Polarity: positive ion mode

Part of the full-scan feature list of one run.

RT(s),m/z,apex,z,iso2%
257,231.046,8.0e1,-,-
257,127.039,7.7e1,-,-
257,417.064,6.6e1,-,-
257,698.168,6.2e1,-,-
257,418.057,3.8e1,-,-
258,449.099,1.1e2,1,-
260,235.552,1.1e2,-,-
262,741.221,5.6e1,-,-
262,575.174,4.0e1,-,-
262,154.985,3.4e1,-,-
263,149.951,3.0e1,-,-
264,510.160,6.2e1,-,-
267,426.076,3.9e1,-,-
267,240.065,1.4e2,-,-
267,118.030,1.2e2,-,-
267,402.115,1.1e2,1,-
267,455.027,1.0e2,1,-
267,535.987,9.7e1,1,44
267,815.324,3.5e1,-,-
268,799.327,1.6e2,1,-
268,130.062,8.6e1,-,-
268,130.065,9.4e1,-,-
268,205.042,5.4e1,-,-
268,206.046,3.7e1,-,-
269,421.009,5.0e1,-,-
269,161.073,3.6e1,-,-
269,412.209,5.5e1,1,-
270,154.988,3.4e1,-,-
271,128.952,6.1e1,-,-
271,102.013,4.7e1,-,-
273,440.106,9.5e1,-,-
273,225.146,9.6e1,-,-
273,441.106,5.4e1,-,-
273,165.127,5.0e1,-,-
273,189.127,4.4e1,-,-
276,287.053,3.4e1,-,-
276,528.050,9.8e1,1,-
276,1210.231,3.9e1,-,-
277,632.068,8.7e1,-,-
277,674.102,7.1e1,-,-
277,601.151,3.5e1,-,-
279,130.965,9.4e1,-,-
279,186.957,6.6e1,-,-
279,154.987,3.9e1,-,-
279,207.136,3.6e1,-,-
280,503.176,8.0e1,-,-
281,186.952,7.2e1,-,-
281,540.235,5.7e1,-,-
282,110.016,3.4e1,-,-
283,784.308,3.0e1,-,-
283,128.950,7.3e1,-,-
283,512.198,3.9e1,-,-
284,374.136,8.0e1,-,-
284,141.955,5.3e1,-,-
287,454.053,5.7e1,-,-
287,137.058,4.3e1,-,-
287,325.100,3.9e1,-,-
288,257.097,1.3e2,1,-
288,473.064,1.2e2,1,-
288,464.203,1.1e2,-,-
288,123.043,8.8e1,-,-
288,147.043,4.1e1,-,-
288,443.112,6.6e1,-,-
288,509.048,4.2e1,-,-
288,311.018,3.0e1,-,-
289,355.114,7.8e1,1,-
289,130.006,6.8e1,-,-
290,154.986,3.4e1,-,-
291,102.012,5.2e1,-,-
291,111.982,3.2e1,-,-
291,149.953,3.0e1,-,-
292,355.109,5.9e1,-,-
292,143.037,3.0e1,-,-
293,350.002,1.3e2,-,-
293,379.038,1.5e2,-,-
293,1413.244,9.7e1,-,-
293,1073.151,9.1e1,-,-
293,547.139,7.1e1,-,-
293,373.073,6.3e1,1,-
293,351.012,6.2e1,-,-
293,601.059,5.5e1,-,-
293,426.158,5.1e1,-,-
293,589.099,4.9e1,-,-
293,357.071,4.4e1,-,-
293,1143.186,4.2e1,1,-
293,1048.689,3.0e1,-,-
294,987.189,1.6e2,-,-
294,700.153,1.5e2,-,-
294,383.105,1.4e2,-,-
294,1079.152,1.3e2,1,-
294,1059.143,1.2e2,1,36
294,1019.221,1.0e2,-,-
294,545.118,1.0e2,1,-
294,207.287,9.6e1,-,-
294,531.100,9.4e1,-,-
294,665.126,8.8e1,1,-
294,619.066,7.8e1,1,-
294,1021.229,7.5e1,-,-
294,1399.211,7.0e1,1,-
294,412.004,6.7e1,-,-
294,663.115,6.0e1,-,-
294,372.116,5.7e1,-,-
294,601.052,5.0e1,-,-
294,700.626,4.7e1,-,-
294,1424.232,4.6e1,1,-
294,885.196,4.2e1,-,-
294,1089.144,4.1e1,-,-
294,1044.189,3.9e1,-,-
294,1036.234,3.6e1,-,-
294,147.045,3.5e1,-,-
294,1421.233,3.4e1,-,-
294,1058.122,3.4e1,-,-
294,1071.182,3.2e1,-,-
294,527.097,1.6e2,1,-
294,719.100,1.4e2,-,-
294,1414.223,1.3e2,-,-
294,1038.257,1.2e2,-,-
294,503.110,9.9e1,-,-
294,1083.150,9.4e1,-,-
294,738.084,7.3e1,-,-
294,369.094,7.1e1,-,-
294,1085.141,6.4e1,1,84
294,413.010,6.3e1,-,-
294,1048.187,4.9e1,-,-
294,1070.164,4.6e1,-,-
294,396.013,4.0e1,-,-
294,809.311,3.5e1,-,-
294,602.060,3.5e1,1,-
294,559.083,3.0e1,-,-
295,392.039,1.4e2,-,-
295,513.086,1.2e2,1,-
295,327.065,7.5e1,-,-
295,331.113,7.2e1,-,-
295,351.006,6.7e1,-,-
295,720.118,6.6e1,-,-
295,696.152,5.6e1,1,-
295,1072.141,3.9e1,-,-
295,251.182,4.8e1,-,-
295,384.120,3.7e1,-,-
295,471.167,3.7e1,-,-
296,436.023,1.1e2,-,-
296,469.175,1.0e2,-,-
296,229.972,6.0e1,-,-
298,393.996,8.0e1,-,-
298,386.140,3.8e1,-,-
298,1128.064,3.4e1,1,-
298,748.066,3.4e1,-,-
298,379.035,1.6e2,1,-
298,365.039,1.6e2,-,-
298,339.063,1.2e2,-,-
298,372.123,9.4e1,1,-
298,739.076,7.7e1,-,-
298,743.075,7.0e1,-,-
298,733.072,6.8e1,-,-
298,745.062,5.0e1,-,-
298,690.089,3.7e1,-,-
298,404.994,3.6e1,-,-
298,444.017,3.0e1,-,-
299,719.090,1.6e2,-,-
299,207.414,9.8e1,-,-
299,207.476,5.6e1,-,-
299,403.003,5.5e1,-,-
299,732.077,4.1e1,-,-
299,744.066,3.9e1,-,-
299,398.998,3.8e1,-,-
299,718.054,3.3e1,-,-
300,402.994,4.7e1,-,-
303,501.173,3.8e1,1,-
303,341.132,3.5e1,-,-
304,182.187,9.6e1,1,-
305,191.033,3.1e1,-,-
306,335.055,6.9e1,-,-
306,612.101,4.3e1,-,-
306,648.130,4.1e1,-,-
306,111.983,3.3e1,-,-
307,207.136,4.2e1,-,-
307,541.190,3.5e1,-,-
307,317.044,3.5e1,-,-
307,133.102,3.2e1,-,-
308,154.987,3.8e1,-,-
308,559.189,4.8e1,1,-
311,186.955,6.7e1,-,-
312,207.064,4.2e1,-,-
312,111.980,3.2e1,-,-
313,518.022,3.1e1,-,-
314,188.107,4.2e1,-,-
314,238.089,5.1e1,-,-
316,472.157,3.1e1,-,-
317,647.109,4.5e1,-,-
319,111.983,3.9e1,-,-
321,839.324,7.3e1,-,-
321,823.339,3.5e1,-,-
321,237.102,3.4e1,-,-
322,130.008,6.2e1,-,-
323,154.986,4.6e1,-,-
324,154.989,3.3e1,-,-
325,502.164,5.1e1,-,-
325,610.201,3.8e1,-,-
325,465.091,1.1e2,-,-
325,1202.372,4.2e1,-,-
326,592.165,8.1e1,1,-
326,207.061,7.0e1,-,-
326,369.108,4.4e1,-,-
326,559.153,3.3e1,-,-
326,624.216,4.2e1,-,-
327,610.208,3.2e1,-,-
328,592.173,6.1e1,-,-
332,186.953,7.8e1,-,-
337,102.012,4.8e1,-,-
342,202.124,6.0e1,-,-
342,112.014,3.2e1,-,-
342,158.000,1.2e2,-,-
342,575.165,7.9e1,-,-
342,665.271,5.5e1,-,-
343,592.169,4.9e1,-,-
344,351.098,4.4e1,-,-
345,186.954,7.3e1,-,-
345,207.065,5.0e1,-,-
345,647.097,3.0e1,-,-
346,809.317,1.3e2,1,-
346,154.988,3.7e1,-,-
348,207.062,3.8e1,-,-
349,747.318,3.5e1,-,-
352,111.982,4.0e1,-,-
354,875.274,1.3e2,-,-
354,252.103,1.0e2,-,-
354,449.076,3.2e1,-,-
354,454.078,3.0e1,-,-
355,422.120,1.2e2,1,-
355,502.077,5.1e1,-,-
355,877.268,4.3e1,-,-
355,202.123,1.5e2,1,-
355,252.105,1.4e2,-,-
355,434.067,7.1e1,-,-
356,414.156,1.0e2,1,-
356,218.102,9.6e1,-,-
356,875.267,8.5e1,-,-
356,516.062,4.3e1,-,-
357,548.024,3.1e1,-,-
357,420.138,3.5e1,-,-
358,619.260,3.6e1,-,-
359,369.112,3.2e1,-,-
361,154.986,4.4e1,-,-
361,635.262,6.1e1,1,-
361,355.115,4.4e1,-,-
363,325.101,5.1e1,-,-
367,543.194,3.6e1,-,-
370,575.162,5.5e1,-,-
371,102.012,5.5e1,-,-
371,115.964,3.0e1,-,-
372,111.982,3.9e1,-,-
375,575.176,6.5e1,1,-
375,154.986,4.7e1,-,-
376,130.965,1.1e2,-,-
380,543.199,1.2e2,1,-
380,525.189,5.8e1,-,-
380,191.142,3.3e1,-,-
387,154.988,4.1e1,-,-
391,111.981,3.8e1,-,-
391,169.975,3.2e1,-,-
391,102.014,5.8e1,-,-
392,141.958,6.7e1,-,-
393,111.984,3.6e1,-,-
394,149.951,6.2e1,-,-
394,143.038,3.2e1,-,-
399,112.015,4.1e1,-,-
399,647.264,4.5e1,-,-
403,110.016,4.9e1,-,-
403,111.982,3.8e1,-,-
404,102.012,4.4e1,-,-
406,154.983,3.9e1,-,-
409,182.970,3.2e1,-,-
409,154.989,4.0e1,-,-
411,102.013,4.7e1,-,-
411,110.017,4.2e1,-,-
412,154.986,4.3e1,-,-
416,171.989,3.5e1,-,-
416,158.002,9.5e1,-,-
417,111.983,4.2e1,-,-
418,102.506,4.2e1,-,-
420,121.957,3.3e1,-,-
421,141.958,7.1e1,-,-
421,115.964,3.2e1,-,-
425,156.967,3.5e1,-,-
426,186.954,8.3e1,-,-
426,154.989,4.7e1,-,-
426,111.983,4.6e1,-,-
428,151.949,4.1e1,-,-
429,169.976,3.5e1,-,-
430,154.985,4.5e1,-,-
434,151.952,3.8e1,-,-
435,149.950,6.0e1,-,-
438,102.013,5.0e1,-,-
441,154.987,5.0e1,-,-
444,130.006,8.3e1,-,-
449,171.991,3.3e1,-,-
449,169.977,3.4e1,-,-
451,151.951,3.2e1,-,-
453,102.012,5.2e1,-,-
454,169.976,3.1e1,-,-
454,141.955,5.7e1,-,-
455,158.001,1.2e2,-,-
457,102.013,4.8e1,-,-
457,111.984,4.2e1,-,-
462,171.987,3.1e1,-,-
462,159.962,3.1e1,-,-
468,111.979,4.5e1,-,-
469,141.958,7.4e1,-,-
470,153.950,3.3e1,-,-
474,102.014,4.0e1,-,-
474,111.982,4.3e1,-,-
477,482.214,5.8e1,1,-
478,518.101,3.5e1,-,-
481,128.950,9.2e1,-,-
481,102.015,4.2e1,-,-
482,154.988,4.6e1,-,-
485,111.983,3.5e1,-,-
486,169.975,3.1e1,-,-
486,186.955,8.9e1,-,-
490,154.985,3.8e1,-,-
490,102.012,3.7e1,-,-
491,141.960,5.9e1,-,-
492,130.965,1.0e2,-,-
494,228.195,4.3e1,-,-
494,125.959,3.0e1,-,-
497,141.960,7.3e1,-,-
497,102.508,4.6e1,-,-
497,111.983,4.1e1,-,-
499,139.987,3.4e1,-,-
499,102.012,5.0e1,-,-
499,121.959,3.6e1,-,-
503,141.957,6.9e1,-,-
504,111.984,4.7e1,-,-
506,169.976,3.5e1,-,-
506,154.986,4.7e1,-,-
507,387.171,3.8e1,-,-
511,158.001,1.1e2,-,-
512,121.958,3.7e1,-,-
513,149.952,7.3e1,-,-
513,171.987,3.2e1,-,-
514,102.012,4.4e1,-,-
514,154.989,3.6e1,-,-
515,111.981,3.8e1,-,-
515,115.964,3.0e1,-,-
515,153.948,3.2e1,-,-
516,151.949,4.3e1,-,-
517,171.989,3.3e1,-,-
518,130.006,8.3e1,-,-
520,169.974,3.3e1,-,-
521,111.984,3.6e1,-,-
525,141.958,6.5e1,-,-
527,186.955,8.9e1,-,-
527,141.961,6.1e1,-,-
528,103.503,3.1e1,-,-
528,111.982,4.1e1,-,-
530,186.955,8.5e1,-,-
531,154.989,3.8e1,-,-
535,121.063,1.5e2,1,-
535,466.218,1.3e2,-,-
535,791.370,1.1e2,-,-
535,487.085,6.4e1,1,41
535,489.240,5.0e1,-,-
535,366.030,3.4e1,-,-
535,267.119,1.4e2,-,-
535,432.233,1.4e2,-,-
535,466.211,1.1e2,-,-
535,486.093,8.9e1,-,-
535,409.156,8.2e1,1,-
535,281.097,7.9e1,1,-
535,369.163,7.1e1,1,-
535,425.131,7.0e1,-,-
536,474.240,1.5e2,1,-
536,488.256,4.9e1,-,-
536,795.328,3.2e1,-,-
536,106.074,3.0e1,-,-
538,102.014,3.3e1,-,-
541,433.239,3.3e1,-,-
542,474.238,1.3e2,-,-
542,432.228,1.1e2,-,-
542,487.085,5.5e1,-,-
542,153.949,3.3e1,-,-
542,139.985,3.0e1,-,-
542,171.986,3.1e1,-,-
544,791.387,3.0e1,-,-
545,369.165,3.9e1,-,-
547,186.955,9.2e1,-,-
547,466.213,6.3e1,-,-
547,151.949,5.0e1,-,-
547,405.201,4.0e1,-,-
547,169.975,3.4e1,-,-
547,433.235,3.4e1,-,-
548,474.243,9.7e1,-,-
548,154.987,3.9e1,-,-
552,153.949,3.6e1,-,-
552,466.221,4.9e1,-,-
553,488.257,3.2e1,-,-
554,171.986,3.3e1,-,-
555,487.091,3.1e1,-,-
556,242.279,5.7e1,-,-
557,111.981,3.8e1,-,-
